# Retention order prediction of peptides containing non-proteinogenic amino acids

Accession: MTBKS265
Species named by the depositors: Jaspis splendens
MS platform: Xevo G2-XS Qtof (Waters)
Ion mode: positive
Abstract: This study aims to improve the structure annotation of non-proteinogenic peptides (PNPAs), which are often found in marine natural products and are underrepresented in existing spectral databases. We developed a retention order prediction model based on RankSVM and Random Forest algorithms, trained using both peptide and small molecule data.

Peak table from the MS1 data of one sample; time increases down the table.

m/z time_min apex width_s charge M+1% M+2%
98.513 6.15 2.3e2 0 - - -
102.091 6.16 2.7e2 3 - - -
89.504 6.16 2.7e2 1 - - -
141.959 6.17 3.0e2 1 - - -
96.962 6.17 3.0e2 1 - - -
221.089 6.17 3.2e2 0 - - -
158.961 6.17 4.6e2 1 - - -
227.187 6.18 2.4e2 1 - - -
102.091 6.18 2.4e2 1 - - -
153.125 6.18 2.4e2 1 - - -
221.084 6.18 2.4e2 1 - - -
116.111 6.19 2.4e2 1 - - -
158.965 6.19 5.0e2 1 - - -
227.187 6.21 4.0e2 1 - - -
111.021 6.22 2.8e2 1 - - -
90.506 6.22 2.6e2 1 - - -
186.956 6.23 2.3e2 3 - - -
85.075 6.23 3.4e2 1 - - -
89.505 6.26 3.2e2 2 - - -
116.105 6.26 2.8e2 3 - - -
90.509 6.29 2.6e2 1 - - -
102.094 6.29 2.4e2 1 - - -
102.091 6.31 3.2e2 2 - - -
221.087 6.31 2.4e2 1 - - -
111.023 6.33 2.7e2 1 - - -
158.960 6.33 5.5e2 4 - - -
183.140 6.34 2.9e2 1 - - -
158.004 6.34 2.3e2 1 - - -
90.507 6.34 2.6e2 1 - - -
116.106 6.35 2.6e2 1 - - -
111.018 6.35 2.8e2 2 - - -
99.514 6.36 2.3e2 2 - - -
90.506 6.37 2.5e2 2 - - -
111.017 6.38 2.9e2 1 - - -
99.517 6.39 3.3e2 1 - - -
116.112 6.40 2.5e2 1 - - -
111.020 6.42 3.4e2 0 - - -
221.079 6.43 2.8e2 1 - - -
102.091 6.43 2.4e2 1 - - -
90.505 6.43 2.5e2 1 - - -
113.963 6.44 2.4e2 1 - - -
158.967 6.46 2.5e2 1 - - -
111.020 6.47 2.3e2 2 - - -
99.512 6.47 3.6e2 1 - - -
158.962 6.48 5.1e2 2 - - -
102.092 6.49 3.9e2 0 - - -
111.018 6.49 2.5e2 0 - - -
227.126 6.50 3.8e2 1 - - -
111.020 6.50 2.5e2 1 - - -
99.511 6.50 2.5e2 1 - - -
116.109 6.50 3.0e2 1 - - -
158.967 6.51 4.1e2 1 - - -
102.091 6.51 3.5e2 1 - - -
158.962 6.52 5.8e2 2 - - -
221.086 6.52 2.8e2 1 - - -
153.127 6.52 3.0e2 1 - - -
199.179 6.53 2.5e2 1 - - -
90.505 6.53 2.8e2 1 - - -
158.006 6.53 2.9e2 0 - - -
116.107 6.53 2.7e2 4 - - -
99.513 6.53 2.7e2 2 - - -
90.504 6.55 2.7e2 0 - - -
113.963 6.55 2.4e2 1 - - -
541.227 6.56 2.4e2 1 - - -
158.960 6.56 4.4e2 3 - - -
102.096 6.58 4.8e2 0 - - -
762.384 6.58 4.8e2 2 - - -
99.511 6.58 2.7e2 2 - - -
541.236 6.58 2.6e2 1 - - -
228.149 6.60 2.4e2 1 - - -
409.147 6.60 2.5e2 1 - - -
116.107 6.61 3.4e2 1 - - -
111.021 6.62 2.6e2 3 - - -
158.009 6.63 2.8e2 1 - - -
745.376 6.63 4.2e2 1 - - -
99.510 6.63 2.5e2 1 - - -
211.122 6.63 3.6e2 2 - - -
99.518 6.65 2.7e2 1 - - -
184.109 6.65 2.4e2 1 - - -
228.152 6.65 4.0e2 1 - - -
221.084 6.65 2.8e2 2 - - -
102.094 6.66 2.7e2 1 - - -
89.506 6.66 2.7e2 2 - - -
102.090 6.66 3.5e2 1 - - -
233.106 6.67 3.2e2 1 - - -
98.094 6.67 2.6e2 1 - - -
111.018 6.67 2.6e2 1 - - -
90.506 6.68 3.1e2 1 - - -
91.507 6.68 2.4e2 1 - - -
149.131 6.68 2.3e2 1 - - -
158.957 6.69 3.1e2 2 - - -
211.123 6.69 3.6e2 1 - - -
90.509 6.69 2.4e2 1 - - -
90.505 6.70 2.9e2 1 - - -
141.959 6.70 2.7e2 1 - - -
85.076 6.71 2.4e2 1 - - -
221.083 6.71 2.7e2 0 - - -
116.107 6.71 2.3e2 1 - - -
111.018 6.72 3.1e2 1 - - -
102.091 6.73 4.4e2 2 - - -
99.513 6.73 2.5e2 1 - - -
221.082 6.74 2.4e2 1 - - -
99.509 6.74 3.5e2 1 - - -
102.088 6.74 3.4e2 1 - - -
158.966 6.75 2.6e2 1 - - -
96.963 6.76 2.4e2 2 - - -
111.026 6.78 3.7e2 2 - - -
90.505 6.78 3.2e2 2 - - -
96.962 6.80 2.5e2 1 - - -
113.964 6.81 2.5e2 0 - - -
116.106 6.82 3.1e2 1 - - -
99.515 6.82 3.6e2 1 - - -
182.960 6.83 2.5e2 1 - - -
111.020 6.83 2.7e2 1 - - -
90.505 6.84 2.6e2 0 - - -
102.096 6.85 2.6e2 1 - - -
90.510 6.86 2.6e2 1 - - -
99.511 6.87 4.0e2 1 - - -
99.512 6.87 2.4e2 1 - - -
111.020 6.87 2.8e2 1 - - -
158.960 6.87 4.4e2 1 - - -
111.026 6.88 4.0e2 1 - - -
99.512 6.89 2.8e2 2 - - -
90.504 6.89 2.6e2 1 - - -
228.194 6.90 4.0e2 1 - - -
85.078 6.90 3.4e2 1 - - -
158.967 6.90 2.6e2 1 - - -
211.121 6.90 2.4e2 0 - - -
102.091 6.91 2.6e2 1 - - -
228.194 6.93 3.6e2 3 - - -
102.090 6.93 2.7e2 1 - - -
99.509 6.93 2.6e2 1 - - -
228.198 6.94 4.3e2 1 - - -
211.126 6.94 2.4e2 2 - - -
90.512 6.95 2.6e2 1 - - -
99.518 6.96 3.2e2 1 - - -
90.510 6.96 3.8e2 1 - - -
228.198 6.97 2.9e2 1 - - -
89.512 6.97 2.3e2 1 - - -
228.193 6.98 2.3e2 1 - - -
663.338 6.99 2.4e2 1 - - -
158.959 6.99 4.2e2 1 - - -
85.075 6.99 2.3e2 1 - - -
90.505 6.99 2.3e2 4 - - -
158.964 7.00 3.4e2 1 - - -
116.108 7.00 2.6e2 1 - - -
111.019 7.01 3.1e2 2 - - -
102.091 7.02 2.5e2 2 - - -
158.151 7.02 2.3e2 1 - - -
112.018 7.03 2.3e2 1 - - -
116.103 7.03 2.4e2 1 - - -
85.077 7.03 2.3e2 1 - - -
90.508 7.03 3.6e2 3 - - -
228.197 7.03 3.1e2 1 - - -
158.960 7.03 3.7e2 3 - - -
111.020 7.05 2.8e2 1 - - -
111.025 7.06 2.6e2 1 - - -
111.017 7.06 3.3e2 1 - - -
99.512 7.07 3.5e2 0 - - -
90.514 7.09 2.8e2 1 - - -
99.512 7.09 2.4e2 1 - - -
111.021 7.09 3.4e2 2 - - -
158.151 7.10 2.3e2 1 - - -
112.019 7.10 2.4e2 1 - - -
102.090 7.10 2.3e2 1 - - -
111.018 7.11 2.6e2 2 - - -
90.507 7.11 3.7e2 1 - - -
158.960 7.12 3.4e2 2 - - -
90.509 7.13 2.9e2 1 - - -
102.090 7.14 3.3e2 1 - - -
141.958 7.15 2.3e2 1 - - -
158.959 7.16 4.4e2 1 - - -
111.020 7.17 2.8e2 2 - - -
99.512 7.17 2.6e2 3 - - -
111.017 7.17 2.9e2 1 - - -
90.509 7.18 2.6e2 1 - - -
116.108 7.18 2.4e2 0 - - -
99.510 7.19 2.9e2 1 - - -
116.105 7.19 2.3e2 0 - - -
102.094 7.19 2.7e2 1 - - -
182.966 7.20 2.5e2 1 - - -
116.110 7.20 2.6e2 1 - - -
102.090 7.20 2.6e2 3 - - -
111.019 7.20 3.5e2 1 - - -
158.961 7.21 3.2e2 1 - - -
85.077 7.21 2.3e2 1 - - -
99.512 7.23 3.1e2 3 - - -
158.964 7.23 3.0e2 1 - - -
90.506 7.24 3.5e2 1 - - -
141.958 7.27 2.3e2 2 - - -
99.513 7.30 3.0e2 2 - - -
98.511 7.30 2.4e2 2 - - -
90.506 7.30 3.6e2 2 - - -
99.508 7.31 2.5e2 1 - - -
158.962 7.31 3.0e2 2 - - -
111.024 7.31 3.3e2 1 - - -
85.078 7.32 2.9e2 1 - - -
99.512 7.32 2.9e2 2 - - -
221.088 7.34 2.7e2 1 - - -
90.508 7.34 3.1e2 2 - - -
